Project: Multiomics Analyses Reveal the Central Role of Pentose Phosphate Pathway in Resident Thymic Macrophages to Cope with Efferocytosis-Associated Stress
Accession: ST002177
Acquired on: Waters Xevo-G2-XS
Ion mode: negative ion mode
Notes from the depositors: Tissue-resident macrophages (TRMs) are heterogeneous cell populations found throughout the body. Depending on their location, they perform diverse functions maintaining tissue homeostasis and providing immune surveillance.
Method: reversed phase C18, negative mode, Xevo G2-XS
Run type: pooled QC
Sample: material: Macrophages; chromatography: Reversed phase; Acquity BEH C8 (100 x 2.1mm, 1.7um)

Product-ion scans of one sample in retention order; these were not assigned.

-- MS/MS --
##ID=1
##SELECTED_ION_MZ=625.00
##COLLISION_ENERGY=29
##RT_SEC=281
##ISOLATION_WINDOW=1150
M/Z height
616.47 0.046
437.27 0.044
419.26 0.146
331.27 0.086
314.26 0.184
313.26 1.000
303.23 0.172
296.25 0.155
295.25 0.907
283.26 0.245
281.25 0.177
279.23 0.050
256.24 0.079
255.23 0.673
183.01 0.116
153.00 0.214
146.97 0.049
96.96 0.086
78.96 0.074

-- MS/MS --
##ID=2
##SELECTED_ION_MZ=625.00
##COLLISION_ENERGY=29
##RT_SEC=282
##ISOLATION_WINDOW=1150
M/Z height
437.27 0.047
419.26 0.148
331.27 0.099
314.26 0.180
313.26 1.000
303.23 0.150
296.25 0.156
295.25 0.871
283.26 0.207
281.25 0.220
279.23 0.116
256.24 0.084
255.23 0.695
183.01 0.118
153.00 0.216
146.97 0.048
96.96 0.129
78.96 0.076

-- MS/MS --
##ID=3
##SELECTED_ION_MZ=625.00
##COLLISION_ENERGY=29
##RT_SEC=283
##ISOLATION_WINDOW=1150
M/Z height
419.26 0.147
331.27 0.116
314.26 0.184
313.26 1.000
303.23 0.147
296.25 0.159
295.25 0.949
283.26 0.253
281.25 0.179
279.23 0.097
256.24 0.081
255.23 0.672
239.24 0.113
196.04 0.132
183.01 0.120
153.00 0.197
140.01 0.073
96.96 0.110
78.96 0.120

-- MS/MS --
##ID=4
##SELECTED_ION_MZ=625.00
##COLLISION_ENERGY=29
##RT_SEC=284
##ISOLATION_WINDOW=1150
M/Z height
436.28 0.058
419.26 0.149
331.27 0.090
314.26 0.167
313.26 1.000
303.23 0.138
296.25 0.156
295.25 0.888
283.26 0.305
281.25 0.124
256.23 0.078
255.23 0.649
239.24 0.232
196.04 0.218
183.01 0.107
153.00 0.168
140.01 0.152
96.96 0.086
78.96 0.160

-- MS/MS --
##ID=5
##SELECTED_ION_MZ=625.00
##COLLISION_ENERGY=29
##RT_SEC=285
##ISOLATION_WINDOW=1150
M/Z height
616.47 0.045
437.27 0.048
419.26 0.153
331.27 0.089
314.26 0.182
313.26 1.000
303.23 0.149
296.25 0.153
295.25 0.892
283.26 0.266
281.25 0.130
279.23 0.050
256.24 0.081
255.23 0.675
239.24 0.044
196.04 0.046
183.01 0.111
153.00 0.149
146.97 0.057
96.96 0.081
78.96 0.094

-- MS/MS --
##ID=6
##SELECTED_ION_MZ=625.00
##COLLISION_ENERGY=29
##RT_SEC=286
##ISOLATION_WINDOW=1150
M/Z height
437.27 0.050
419.26 0.154
331.27 0.088
314.26 0.177
313.26 1.000
303.23 0.143
296.25 0.153
295.25 0.920
283.26 0.194
281.25 0.125
279.23 0.047
256.24 0.076
255.23 0.648
183.01 0.113
153.00 0.164
146.97 0.053
96.96 0.081
78.96 0.080

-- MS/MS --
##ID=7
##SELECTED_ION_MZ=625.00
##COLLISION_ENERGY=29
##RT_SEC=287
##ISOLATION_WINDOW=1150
M/Z height
437.27 0.047
419.25 0.151
331.27 0.083
314.26 0.167
313.26 1.000
303.23 0.147
296.25 0.155
295.25 0.891
283.26 0.196
281.25 0.114
279.23 0.046
256.24 0.072
255.23 0.646
196.04 0.057
183.01 0.098
153.00 0.143
146.97 0.044
96.96 0.090
78.96 0.081

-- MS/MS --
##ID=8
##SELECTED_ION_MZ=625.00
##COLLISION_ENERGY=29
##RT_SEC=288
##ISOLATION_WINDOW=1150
M/Z height
437.27 0.051
419.25 0.156
331.27 0.081
314.26 0.165
313.26 1.000
303.23 0.146
296.25 0.156
295.25 0.893
283.26 0.207
281.25 0.118
279.23 0.050
256.24 0.075
255.23 0.637
205.12 0.073
196.04 0.042
183.01 0.099
153.00 0.130
146.97 0.048
96.96 0.120
78.96 0.065

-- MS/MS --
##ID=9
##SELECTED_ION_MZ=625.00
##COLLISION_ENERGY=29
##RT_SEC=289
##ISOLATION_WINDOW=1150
M/Z height
902.37 0.126
901.36 0.263
419.26 0.154
331.27 0.079
314.26 0.176
313.26 1.000
303.23 0.147
296.25 0.147
295.25 0.872
283.26 0.193
281.25 0.110
256.24 0.071
255.23 0.618
183.01 0.099
153.00 0.120
96.96 0.097
78.96 0.063

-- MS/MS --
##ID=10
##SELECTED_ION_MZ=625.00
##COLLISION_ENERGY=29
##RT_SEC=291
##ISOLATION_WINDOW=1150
M/Z height
902.37 0.083
901.36 0.159
419.26 0.154
331.27 0.078
314.26 0.170
313.26 1.000
303.23 0.152
296.25 0.149
295.25 0.891
283.26 0.195
281.25 0.105
279.23 0.049
256.24 0.082
255.23 0.692
183.01 0.095
153.00 0.142
96.96 0.081
78.96 0.058

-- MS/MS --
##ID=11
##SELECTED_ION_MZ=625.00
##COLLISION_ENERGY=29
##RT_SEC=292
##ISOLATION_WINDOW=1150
M/Z height
437.27 0.046
419.26 0.155
331.27 0.083
315.26 0.036
314.26 0.171
313.26 1.000
303.23 0.157
296.25 0.141
295.25 0.864
283.26 0.192
281.25 0.103
279.23 0.047
256.23 0.101
255.23 0.918
183.01 0.102
153.00 0.184
146.97 0.043
96.96 0.078
78.96 0.058

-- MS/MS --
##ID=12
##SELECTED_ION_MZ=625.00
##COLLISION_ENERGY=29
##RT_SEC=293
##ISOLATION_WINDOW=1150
M/Z height
437.27 0.046
419.26 0.162
391.23 0.036
331.27 0.081
314.26 0.173
313.26 1.000
303.23 0.153
296.25 0.150
295.25 0.907
283.26 0.187
281.25 0.108
279.23 0.050
256.23 0.083
255.23 0.735
183.01 0.100
153.00 0.153
146.97 0.047
96.96 0.077
78.96 0.055
